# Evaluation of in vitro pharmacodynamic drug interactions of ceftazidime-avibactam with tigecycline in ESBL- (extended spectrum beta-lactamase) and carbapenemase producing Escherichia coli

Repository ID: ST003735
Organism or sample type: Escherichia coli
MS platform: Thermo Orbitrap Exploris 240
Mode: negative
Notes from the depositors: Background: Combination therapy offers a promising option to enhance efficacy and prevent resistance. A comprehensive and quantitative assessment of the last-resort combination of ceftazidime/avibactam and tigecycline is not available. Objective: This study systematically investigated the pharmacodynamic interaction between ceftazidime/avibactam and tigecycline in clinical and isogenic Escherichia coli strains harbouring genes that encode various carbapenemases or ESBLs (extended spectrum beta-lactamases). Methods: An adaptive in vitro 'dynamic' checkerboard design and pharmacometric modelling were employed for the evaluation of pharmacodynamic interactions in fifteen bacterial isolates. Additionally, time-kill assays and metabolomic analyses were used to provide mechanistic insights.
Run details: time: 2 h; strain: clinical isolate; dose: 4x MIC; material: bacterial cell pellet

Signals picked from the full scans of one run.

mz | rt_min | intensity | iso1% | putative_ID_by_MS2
106.041 | 0.04 | 2.8e6 | - | C5H4N3-
106.041 | 0.05 | 9.5e6 | 5 | C5H4N3-
60.017 | 0.05 | 2.6e6 | 2 |
60.017 | 0.07 | 2.7e6 | 2 |
61.988 | 0.09 | 3.0e6 | - |
60.017 | 0.10 | 2.6e6 | - |
106.041 | 0.11 | 5.8e6 | - | C5H4N3-
65.015 | 0.11 | 3.2e6 | - |
73.030 | 0.15 | 3.4e6 | - |
65.015 | 0.15 | 2.4e6 | - |
61.988 | 0.17 | 3.0e6 | - |
61.988 | 0.19 | 3.3e6 | - |
60.017 | 0.19 | 2.7e6 | - |
106.041 | 0.21 | 6.0e6 | 5 | C5H4N3-
61.988 | 0.23 | 3.3e6 | - |
73.030 | 0.30 | 3.9e6 | - |
61.988 | 0.30 | 3.4e6 | - |
60.017 | 0.30 | 2.7e6 | - |
73.030 | 0.33 | 3.9e6 | - |
106.041 | 0.35 | 4.5e6 | - | C5H4N3-
73.030 | 0.37 | 4.1e6 | - |
61.988 | 0.38 | 3.1e6 | - |
60.017 | 0.40 | 2.4e6 | - |
106.041 | 0.42 | 5.5e6 | 6 | C5H4N3-
73.030 | 0.44 | 4.2e6 | - |
61.988 | 0.45 | 3.2e6 | - |
73.030 | 0.49 | 4.5e6 | - |
65.015 | 0.49 | 3.3e6 | - |
60.017 | 0.50 | 2.6e6 | - |
73.030 | 0.51 | 4.3e6 | - |
61.988 | 0.51 | 3.3e6 | - |
61.988 | 0.54 | 3.1e6 | - |
106.041 | 0.56 | 5.7e6 | 4 | C5H4N3-
60.017 | 0.56 | 2.5e6 | 2 |
73.030 | 0.58 | 4.5e6 | - |
60.017 | 0.58 | 2.7e6 | 2 |
73.030 | 0.64 | 5.1e6 | - |
60.017 | 0.64 | 3.0e6 | - |
65.015 | 0.64 | 2.5e6 | - |
637.535 | 0.66 | 9.0e6 | 59 |
626.547 | 0.66 | 7.6e6 | 30 |
598.516 | 0.66 | 7.2e6 | - |
623.573 | 0.67 | 1.5e8 | 40 | C38H75N2O4-
595.542 | 0.67 | 1.3e8 | 40 | C36H71N2O4-
609.557 | 0.67 | 8.5e6 | 41 | C37H73N2O4-
581.526 | 0.67 | 7.0e6 | 41 | C35H69N2O4-
69.287 | 0.67 | 6.3e6 | - |
66.172 | 0.67 | 5.6e6 | - |
563.552 | 0.67 | 4.4e6 | 38 | C36H71N2O2-
535.521 | 0.67 | 4.1e6 | 33 |
637.589 | 0.67 | 3.5e6 | 36 |
715.545 | 0.67 | 3.1e6 | 68 |
667.545 | 0.67 | 2.4e6 | 49 |
651.604 | 0.69 | 3.7e7 | 41 | C40H79N2O4-
493.499 | 0.69 | 7.8e6 | 38 |
567.511 | 0.69 | 7.1e6 | 40 | C34H67N2O4-
449.437 | 0.69 | 6.2e6 | 32 |
491.483 | 0.69 | 5.9e6 | 29 |
310.275 | 0.69 | 5.3e6 | 20 | C19H36NO2-
366.338 | 0.69 | 4.7e6 | 32 |
575.577 | 0.69 | 2.6e6 | 53 |
393.374 | 0.69 | 2.4e6 | 26 |
435.421 | 0.69 | 2.4e6 | 24 |
403.236 | 0.70 | 1.8e7 | 21 |
157.124 | 0.70 | 9.5e6 | 13 |
419.230 | 0.70 | 5.9e6 | 24 |
535.546 | 0.70 | 5.3e6 | 37 |
465.468 | 0.70 | 4.8e6 | 33 |
396.218 | 0.70 | 4.7e6 | 25 |
351.327 | 0.70 | 3.9e6 | 24 |
278.176 | 0.70 | 3.8e6 | 17 |
577.593 | 0.70 | 3.8e6 | 42 |
428.375 | 0.70 | 2.8e6 | 27 |
507.515 | 0.70 | 2.8e6 | 44 |
396.349 | 0.70 | 2.4e6 | 31 |
250.145 | 0.71 | 2.6e7 | 13 | C14H20NO3-
242.176 | 0.71 | 2.1e7 | 13 | C13H24NO3-
409.406 | 0.71 | 1.4e7 | 31 |
451.452 | 0.71 | 1.1e7 | 30 |
406.235 | 0.71 | 4.8e6 | 17 |
233.191 | 0.71 | 4.6e6 | 18 |
417.323 | 0.71 | 3.1e6 | 30 |
533.530 | 0.71 | 2.9e6 | 38 |
412.344 | 0.71 | 2.9e6 | 34 |
374.245 | 0.72 | 2.0e8 | 21 |
390.240 | 0.72 | 1.4e8 | 22 | C21H32N3O4-
434.267 | 0.72 | 1.2e8 | 22 |
233.155 | 0.72 | 3.1e7 | 15 |
106.041 | 0.72 | 2.3e7 | - | C5H4N3-
205.160 | 0.72 | 1.4e7 | 18 |
420.251 | 0.72 | 8.2e6 | 24 |
408.215 | 0.72 | 4.4e6 | 21 |
428.339 | 0.72 | 2.4e6 | - |
211.134 | 0.74 | 3.7e7 | 12 | C12H19O3-
599.529 | 0.74 | 2.5e7 | 35 |
571.497 | 0.74 | 2.4e7 | 36 |
367.359 | 0.74 | 2.1e7 | 28 |
365.343 | 0.74 | 1.3e7 | 27 |
239.060 | 0.74 | 1.2e7 | - |
407.390 | 0.74 | 1.2e7 | 32 |
381.374 | 0.74 | 9.2e6 | 30 |
223.028 | 0.74 | 7.5e6 | - |
165.041 | 0.74 | 6.9e6 | - |
313.079 | 0.74 | 6.6e6 | - |
627.560 | 0.74 | 6.2e6 | 52 |
423.421 | 0.74 | 5.6e6 | - |
426.217 | 0.74 | 4.8e6 | - |
221.155 | 0.74 | 4.8e6 | 20 |
309.280 | 0.74 | 3.7e6 | 18 |
423.385 | 0.74 | 3.2e6 | 27 |
353.343 | 0.74 | 3.0e6 | 33 |
239.165 | 0.74 | 2.8e6 | - |
700.563 | 0.74 | 2.4e6 | - |
473.283 | 0.75 | 7.8e7 | 30 | C28H42O4P-
339.327 | 0.75 | 7.5e7 | 23 |
325.311 | 0.75 | 4.2e7 | 21 |
323.296 | 0.75 | 2.6e7 | 22 | C21H39O2-
410.222 | 0.75 | 2.0e7 | 20 |
297.280 | 0.75 | 1.8e7 | 24 |
658.516 | 0.75 | 1.3e7 | 38 |
248.166 | 0.75 | 1.2e7 | 18 |
61.988 | 0.75 | 9.3e6 | - |
379.253 | 0.75 | 7.1e6 | - |
714.578 | 0.75 | 4.7e6 | 43 |
630.485 | 0.75 | 4.1e6 | - |
351.221 | 0.75 | 3.3e6 | - |
656.500 | 0.75 | 3.1e6 | - |
281.151 | 0.75 | 2.4e6 | - |
421.227 | 0.76 | 2.9e7 | 21 | C20H37O7S-
312.299 | 0.76 | 6.9e6 | - |
381.247 | 0.76 | 5.3e6 | - |
193.087 | 0.76 | 4.1e6 | - |
714.451 | 0.76 | 2.7e6 | 70 |
293.179 | 0.77 | 1.0e8 | 14 | C14H29O4S-
337.206 | 0.77 | 6.2e7 | 16 |
381.232 | 0.77 | 3.7e7 | 18 |
321.211 | 0.77 | 3.5e7 | 17 | C16H33O4S-
353.216 | 0.77 | 2.6e7 | 18 |
349.242 | 0.77 | 1.8e7 | 23 |
365.237 | 0.77 | 6.0e6 | - |
367.232 | 0.77 | 5.8e6 | 20 |
347.227 | 0.77 | 3.4e6 | - |
307.195 | 0.77 | 3.0e6 | - |
339.200 | 0.78 | 9.0e8 | 19 |
325.184 | 0.78 | 8.8e8 | 19 | C18H29O3S-
311.169 | 0.78 | 3.8e8 | 16 | C17H27O3S-
265.148 | 0.78 | 9.1e7 | 14 | C12H26O4S [M-H]-
309.174 | 0.78 | 4.5e7 | 14 |
319.231 | 0.78 | 4.3e7 | 16 | C17H35O3S-
305.216 | 0.78 | 3.7e7 | 19 |
353.201 | 0.78 | 2.5e7 | 14 |
425.258 | 0.78 | 1.5e7 | 25 |
397.227 | 0.78 | 1.1e7 | 17 |
469.284 | 0.78 | 7.7e6 | - |
441.253 | 0.78 | 3.8e6 | - |
417.211 | 0.78 | 3.5e6 | - |
402.232 | 0.78 | 2.5e6 | - |
297.153 | 0.79 | 4.1e7 | 15 | C16H25O3S-
291.200 | 0.79 | 8.4e6 | - |
567.536 | 0.79 | 3.2e6 | - |
255.233 | 0.80 | 1.0e9 | 17 |
283.264 | 0.80 | 5.5e8 | 19 |
281.249 | 0.80 | 2.4e8 | 17 |
253.217 | 0.80 | 2.2e8 | 16 |
165.056 | 0.80 | 1.0e8 | 9 |
269.249 | 0.80 | 5.3e7 | 18 | C17H33O2-
241.217 | 0.80 | 5.2e7 | 14 |
267.233 | 0.80 | 4.0e7 | 18 | C17H31O2-
239.202 | 0.80 | 2.6e7 | 12 |
279.233 | 0.80 | 1.1e7 | 19 |
511.473 | 0.80 | 8.1e6 | 35 | C32H63O4-
539.505 | 0.80 | 6.3e6 | 43 |
295.264 | 0.80 | 5.5e6 | 31 |
169.087 | 0.80 | 3.7e6 | - |
509.457 | 0.80 | 3.6e6 | - |
277.217 | 0.80 | 3.4e6 | - |
537.489 | 0.80 | 3.0e6 | 36 |
227.202 | 0.81 | 8.7e7 | 12 |
374.245 | 0.81 | 1.2e7 | - |
199.017 | 0.81 | 8.4e6 | - | C9H8ClO3-
118.904 | 0.81 | 3.6e6 | - |
297.243 | 0.82 | 1.3e7 | 21 |
225.186 | 0.82 | 8.9e6 | 19 | C14H25O2-
116.907 | 0.82 | 3.4e6 | - |
247.170 | 0.82 | 2.4e6 | - |
213.186 | 0.83 | 3.0e7 | 15 |
434.266 | 0.83 | 5.9e6 | 23 |
211.170 | 0.83 | 3.1e6 | - |
299.259 | 0.84 | 5.4e6 | 14 |
79.944 | 0.84 | 2.7e6 | - |
199.170 | 0.85 | 6.2e7 | 12 |
197.155 | 0.85 | 1.4e7 | 12 | C12H21O2-
693.471 | 0.85 | 1.2e7 | 41 |
269.212 | 0.85 | 7.0e6 | 20 | C16H29O3-
239.129 | 0.85 | 6.8e6 | 15 | C13H19O4-
691.455 | 0.85 | 6.5e6 | 43 | PG 30:1, C36H69O10P [M-H]-
255.197 | 0.85 | 6.2e6 | 14 |
295.228 | 0.85 | 2.5e6 | - |
719.486 | 0.86 | 9.1e7 | 43 | PG 32:1, C38H73O10P [M-H]-
745.502 | 0.86 | 4.2e7 | 45 | PG 34:2, C40H75O10P [M-H]-
733.502 | 0.86 | 3.4e7 | 42 | PG 33:1, C39H75O10P [M-H]-
717.471 | 0.86 | 6.0e6 | 38 | PG 32:2, C38H71O10P [M-H]-
155.072 | 0.86 | 3.0e6 | - |
185.155 | 0.87 | 2.0e7 | 12 |
171.139 | 0.87 | 1.8e7 | - |
761.533 | 0.87 | 8.6e6 | - | PG 35:1, C41H79O10P [M-H]-
705.470 | 0.87 | 5.5e6 | 41 | PG 31:1, C37H71O10P [M-H]-
731.486 | 0.87 | 4.7e6 | 45 | PG 33:2, C39H73O10P [M-H]-
271.228 | 0.87 | 4.5e6 | 13 |
707.487 | 0.87 | 3.0e6 | 49 |
171.139 | 0.89 | 4.3e7 | 10 | C10H19O2-
311.187 | 0.89 | 6.8e6 | 18 |
79.944 | 0.89 | 3.5e6 | - |
735.508 | 0.89 | 3.4e6 | - |
183.139 | 0.89 | 2.4e6 | - |
747.518 | 0.91 | 9.5e7 | 42 | PG 34:1, C40H77O10P [M-H]-
773.533 | 0.91 | 3.1e7 | 51 | PG 36:2, C42H79O10P [M-H]-
293.176 | 0.91 | 1.1e7 | 19 | C17H25O4-
309.171 | 0.91 | 8.3e6 | 17 | C17H25O5-
759.517 | 0.91 | 7.7e6 | 46 | PG 35:2, C41H77O10P [M-H]-
762.536 | 0.91 | 4.6e6 | - |
83.058 | 0.91 | 3.6e6 | - |
157.124 | 0.92 | 1.5e8 | 10 |
509.288 | 0.92 | 9.1e6 | 28 |
714.507 | 0.93 | 2.8e7 | 43 | PE 34:2, C39H74NO8P [M-H]-
478.294 | 0.93 | 1.5e7 | 22 | LPE 18:1, C23H46NO7P [M-H]-
450.263 | 0.93 | 1.1e7 | 23 | LPE 16:1, C21H42NO7P [M-H]-
452.279 | 0.93 | 9.6e6 | 22 |
242.176 | 0.93 | 9.5e6 | 11 | C13H24NO3-
143.108 | 0.93 | 8.7e6 | 7 |
464.278 | 0.93 | 7.5e6 | 23 | LPE 17:1, C22H44NO7P [M-H]-
253.145 | 0.93 | 6.7e6 | - |
686.476 | 0.93 | 5.3e6 | 44 |
249.113 | 0.93 | 4.7e6 | 15 | C14H17O4-
674.476 | 0.93 | 4.6e6 | 46 | PE 31:1, C36H70NO8P [M-H]-
481.257 | 0.93 | 3.3e6 | - |
213.150 | 0.93 | 3.1e6 | - |
155.108 | 0.93 | 2.5e6 | 8 |
483.273 | 0.93 | 2.4e6 | - |
209.155 | 0.93 | 2.4e6 | - |
660.461 | 0.94 | 7.9e6 | 36 |
728.523 | 0.95 | 7.1e6 | - | PE 35:2, C40H76NO8P [M-H]-
700.491 | 0.95 | 4.4e6 | 49 | PE 33:2, C38H72NO8P [M-H]-
76.500 | 0.95 | 3.2e6 | - |
742.538 | 0.96 | 1.1e7 | 49 |
688.492 | 0.97 | 7.6e7 | 40 | PE 32:1, C37H72NO8P [M-H]-
662.476 | 0.97 | 1.6e7 | 40 | PE 30:0, C35H70NO8P [M-H]-
676.492 | 0.97 | 2.5e6 | 44 | PE 31:0, C36H72NO8P [M-H]-
716.523 | 0.98 | 3.8e7 | 43 | PE 34:1, C39H76NO8P [M-H]-
702.507 | 0.98 | 3.6e7 | 44 | PE 33:1, C38H74NO8P [M-H]-
729.526 | 0.98 | 2.9e6 | - |
730.539 | 0.99 | 2.7e6 | 53 |
73.030 | 1.05 | 3.9e6 | 4 |
60.017 | 1.05 | 2.6e6 | - |
60.017 | 1.21 | 3.0e6 | - |
157.124 | 1.22 | 4.0e7 | 0 |
158.127 | 1.22 | 4.0e6 | 5 |
61.988 | 1.25 | 4.0e6 | - |
106.041 | 1.26 | 8.4e6 | - | C5H4N3-
60.017 | 1.27 | 2.8e6 | - |
728.523 | 1.29 | 3.4e6 | - | PE 35:2, C40H76NO8P [M-H]-
311.169 | 1.29 | 2.7e6 | - | C17H27O3S-
83.025 | 1.31 | 4.7e6 | - | C3H3N2O-
143.108 | 1.32 | 1.2e7 | - |
143.108 | 1.35 | 1.8e7 | 7 |
61.988 | 1.38 | 1.1e7 | - |
83.058 | 1.40 | 5.0e6 | - |
293.176 | 1.41 | 2.8e7 | 16 |
311.187 | 1.42 | 4.9e6 | 20 |
83.025 | 1.42 | 4.6e6 | - |
106.041 | 1.43 | 1.9e7 | 4 | C5H4N3-
79.944 | 1.43 | 4.9e6 | - |
65.015 | 1.43 | 4.2e6 | - |
309.171 | 1.44 | 3.9e6 | - | C17H25O5-
747.517 | 1.46 | 2.4e8 | 42 | PG 34:1, C40H77O10P [M-H]-
745.502 | 1.46 | 7.5e7 | 43 | PG 34:2, C40H75O10P [M-H]-
773.533 | 1.46 | 6.5e7 | 46 | PG 36:2, C42H79O10P [M-H]-
761.533 | 1.46 | 2.9e7 | 45 | PG 35:1, C41H79O10P [M-H]-
759.517 | 1.46 | 1.6e7 | 44 | PG 35:2, C41H77O10P [M-H]-
83.058 | 1.46 | 1.0e7 | - |
129.092 | 1.46 | 8.1e6 | 9 |
83.170 | 1.46 | 4.1e6 | - |
787.548 | 1.46 | 3.9e6 | 49 | PG 37:2, C43H81O10P [M-H]-
719.486 | 1.47 | 2.0e8 | 42 | PG 32:1, C38H73O10P [M-H]-
733.502 | 1.47 | 8.5e7 | 44 | PG 33:1, C39H75O10P [M-H]-
79.944 | 1.47 | 8.4e6 | - |
731.486 | 1.47 | 8.3e6 | 39 | PG 33:2, C39H73O10P [M-H]-
717.471 | 1.47 | 8.1e6 | 44 | PG 32:2, C38H71O10P [M-H]-
81.501 | 1.47 | 3.4e6 | - |
80.055 | 1.47 | 3.1e6 | - |
705.471 | 1.48 | 1.0e7 | 43 | PG 31:1, C37H71O10P [M-H]-
693.471 | 1.49 | 3.4e7 | 41 |
691.455 | 1.49 | 1.2e7 | 35 | PG 30:1, C36H69O10P [M-H]-
707.487 | 1.49 | 9.8e6 | 43 |
665.439 | 1.50 | 3.0e6 | 34 | PG 28:0, C34H67O10P [M-H]-
249.113 | 1.51 | 5.0e6 | 13 | C14H17O4-
845.657 | 1.52 | 1.9e7 | 65 |
101.061 | 1.52 | 3.5e6 | - | C5H9O2-
699.496 | 1.52 | 2.9e6 | - | PA 36:2, C39H73O8P [M-H]-
763.512 | 1.52 | 2.6e6 | 49 |
777.594 | 1.52 | 2.4e6 | 56 |
645.450 | 1.53 | 1.5e7 | 37 | PA 32:1, C35H67O8P [M-H]-
673.481 | 1.53 | 7.6e6 | 40 | PA 34:1, C37H71O8P [M-H]-
671.465 | 1.53 | 7.3e6 | 43 | PA 34:2, C37H69O8P [M-H]-
659.465 | 1.53 | 4.1e6 | - | PA 33:1, C36H69O8P [M-H]-
253.145 | 1.54 | 1.7e7 | 12 |
209.155 | 1.54 | 5.5e6 | 13 | C13H21O2-
165.023 | 1.54 | 3.1e6 | - |
509.289 | 1.55 | 3.5e7 | 26 |
481.257 | 1.55 | 1.6e7 | 22 | LPG 16:1, C22H43O9P [M-H]-
171.103 | 1.55 | 1.5e7 | 18 | C9H15O3-
483.273 | 1.55 | 1.2e7 | 24 |
714.507 | 1.55 | 1.2e7 | 44 | PE 34:2, C39H74NO8P [M-H]-
742.538 | 1.55 | 5.9e6 | 47 |
495.273 | 1.55 | 5.0e6 | 24 |
728.523 | 1.55 | 3.8e6 | 42 | PE 35:2, C40H76NO8P [M-H]-
686.474 | 1.55 | 3.7e6 | 43 |
242.176 | 1.56 | 7.6e7 | 14 | C13H24NO3-
688.492 | 1.56 | 4.0e7 | 37 |
716.523 | 1.56 | 2.2e7 | 43 | PE 34:1, C39H76NO8P [M-H]-
702.507 | 1.56 | 2.2e7 | 41 | PE 33:1, C38H74NO8P [M-H]-
115.077 | 1.56 | 1.7e7 | 6 |
265.075 | 1.56 | 1.5e7 | 10 |
662.476 | 1.56 | 1.1e7 | 36 | PE 30:0, C35H70NO8P [M-H]-
177.092 | 1.56 | 5.5e6 | - |
660.461 | 1.56 | 3.7e6 | 36 |
228.161 | 1.56 | 3.2e6 | 12 | C12H22NO3-
173.118 | 1.56 | 2.6e6 | - |
123.902 | 1.56 | 2.4e6 | - |
478.294 | 1.57 | 1.8e7 | 24 | LPE 18:1, C23H46NO7P [M-H]-
165.056 | 1.57 | 1.6e7 | 9 |
450.263 | 1.57 | 1.4e7 | 24 | LPE 16:1, C21H42NO7P [M-H]-
464.278 | 1.57 | 9.8e6 | 22 | LPE 17:1, C22H44NO7P [M-H]-
223.798 | 1.57 | 5.1e6 | - |
221.801 | 1.57 | 4.5e6 | - |
212.835 | 1.57 | 4.0e6 | - |
214.833 | 1.57 | 3.9e6 | - |
225.796 | 1.57 | 2.4e6 | - |
452.279 | 1.58 | 1.2e7 | 22 | LPE 16:0, C21H44NO7P [M-H]-
111.020 | 1.63 | 3.6e6 | - |
60.017 | 1.64 | 3.0e6 | - |
73.030 | 1.65 | 5.6e6 | - |
165.056 | 1.68 | 5.0e7 | 10 |
111.020 | 1.68 | 9.4e6 | 13 |
60.017 | 1.71 | 2.9e6 | - |
73.030 | 1.73 | 7.2e6 | - |
60.017 | 1.75 | 2.7e6 | - |
73.030 | 1.78 | 7.9e6 | - |
60.017 | 1.81 | 3.0e6 | - |
73.030 | 1.84 | 9.1e6 | 3 |
60.017 | 1.86 | 2.6e6 | - |
60.017 | 1.88 | 3.1e6 | - |
61.018 | 1.95 | 2.4e6 | - |
60.017 | 1.99 | 3.0e6 | - |
106.041 | 2.00 | 2.5e6 | 6 | C5H4N3-
73.030 | 2.02 | 2.5e6 | - |
253.217 | 2.03 | 3.8e6 | - | C16H29O2-
61.018 | 2.04 | 2.5e6 | - |
60.017 | 2.06 | 3.0e6 | - |
60.017 | 2.16 | 2.9e6 | - |
60.017 | 2.28 | 2.9e6 | 3 |
134.047 | 2.29 | 4.4e6 | - | C5H5N5 [M-H]-
134.047 | 2.33 | 4.5e6 | 5 |
60.017 | 2.33 | 3.0e6 | - |
61.018 | 2.39 | 2.4e6 | - |
326.111 | 2.43 | 2.9e6 | 13 |
60.017 | 2.59 | 3.0e6 | - |
60.017 | 2.61 | 3.0e6 | - |
60.017 | 2.64 | 2.8e6 | - |
135.031 | 2.74 | 3.4e6 | - | C5H3N4O-
61.988 | 2.75 | 2.6e6 | - |
60.017 | 2.77 | 3.1e6 | - |
121.030 | 2.79 | 6.5e6 | 9 |
340.188 | 2.79 | 2.7e6 | 16 | C16H26N3O5-
135.031 | 2.80 | 1.1e7 | 5 | C5H3N4O-
121.030 | 2.81 | 7.9e6 | 7 |
61.988 | 2.82 | 2.9e6 | - |
60.017 | 2.95 | 2.9e6 | - |
60.017 | 3.04 | 2.8e6 | 3 |
61.988 | 3.17 | 3.8e6 | - |
60.017 | 3.20 | 2.6e6 | - |
106.041 | 3.20 | 2.4e6 | 5 | C5H4N3-
61.988 | 3.23 | 4.2e6 | - |
60.017 | 3.23 | 2.9e6 | - |
61.988 | 3.25 | 3.7e6 | - |
60.017 | 3.29 | 2.6e6 | - |
60.017 | 3.32 | 2.7e6 | - |
99.009 | 3.35 | 2.6e6 | 4 | C4H3O3-
61.988 | 3.36 | 3.0e6 | - |
60.017 | 3.38 | 2.8e6 | 3 |
60.017 | 3.44 | 2.7e6 | - |
61.988 | 3.45 | 3.0e6 | - |
60.017 | 3.48 | 2.7e6 | - |
61.988 | 3.52 | 3.1e6 | - |
60.017 | 3.54 | 2.8e6 | - |
61.988 | 3.56 | 3.0e6 | - |
60.017 | 3.58 | 2.7e6 | 3 |
61.988 | 3.60 | 3.2e6 | - |
61.988 | 3.62 | 3.7e6 | - |
151.026 | 3.65 | 1.7e7 | 7 |
